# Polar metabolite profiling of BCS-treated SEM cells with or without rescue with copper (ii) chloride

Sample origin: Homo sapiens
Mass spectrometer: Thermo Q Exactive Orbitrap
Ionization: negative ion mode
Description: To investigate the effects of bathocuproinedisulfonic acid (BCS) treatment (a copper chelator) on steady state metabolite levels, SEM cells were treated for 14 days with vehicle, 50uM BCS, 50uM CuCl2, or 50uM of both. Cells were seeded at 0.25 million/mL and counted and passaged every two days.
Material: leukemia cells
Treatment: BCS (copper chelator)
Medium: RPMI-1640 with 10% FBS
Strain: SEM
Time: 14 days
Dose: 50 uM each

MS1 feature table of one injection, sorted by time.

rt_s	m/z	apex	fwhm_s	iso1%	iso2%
1117	228.841	3.8e5	16	-	-
1117	944.028	2.9e5	9	-	-
1117	580.814	2.9e5	15	-	-
1117	384.876	2.8e5	12	-	-
1117	232.925	2.4e5	6	-	-
1117	386.881	2.4e5	20	-	-
1117	211.953	2.2e5	12	-	-
1117	707.773	2.2e5	10	-	-
1117	400.657	1.9e5	12	-	-
1117	334.735	1.7e5	16	-	-
1117	242.947	1.6e5	10	-	-
1117	522.804	1.5e5	4	-	-
1117	692.786	1.3e5	19	-	-
1117	70.313	1.3e5	13	-	-
1117	558.818	1.3e5	6	-	-
1117	505.834	1.3e5	12	-	-
1118	237.932	6.5e5	20	-	-
1118	454.352	2.8e5	6	-	-
1118	898.210	2.6e5	6	-	-
1118	373.885	2.0e5	9	-	-
1118	243.979	1.9e5	3	-	-
1118	335.062	1.6e5	10	-	-
1118	334.727	1.2e5	4	-	-
1118	555.827	1.1e5	16	-	-
1118	189.009	1.1e5	13	-	-
1118	161.046	1.0e5	6	-	-
1120	620.815	9.8e4	6	-	-
1120	145.984	5.0e5	23	-	-
1120	141.982	2.4e5	13	-	-
1120	99.006	2.0e5	16	-	-
1120	527.329	1.8e5	12	-	-
1120	661.450	1.5e5	13	-	-
1120	100.001	1.3e5	13	-	-
1120	295.040	1.3e5	15	-	-
1120	418.867	1.2e5	7	-	-
1120	228.836	1.0e5	16	-	-
1121	163.016	3.7e5	9	-	-
1121	739.762	3.0e5	18	-	-
1121	223.029	2.2e5	4	-	-
1121	419.866	1.7e5	3	-	-
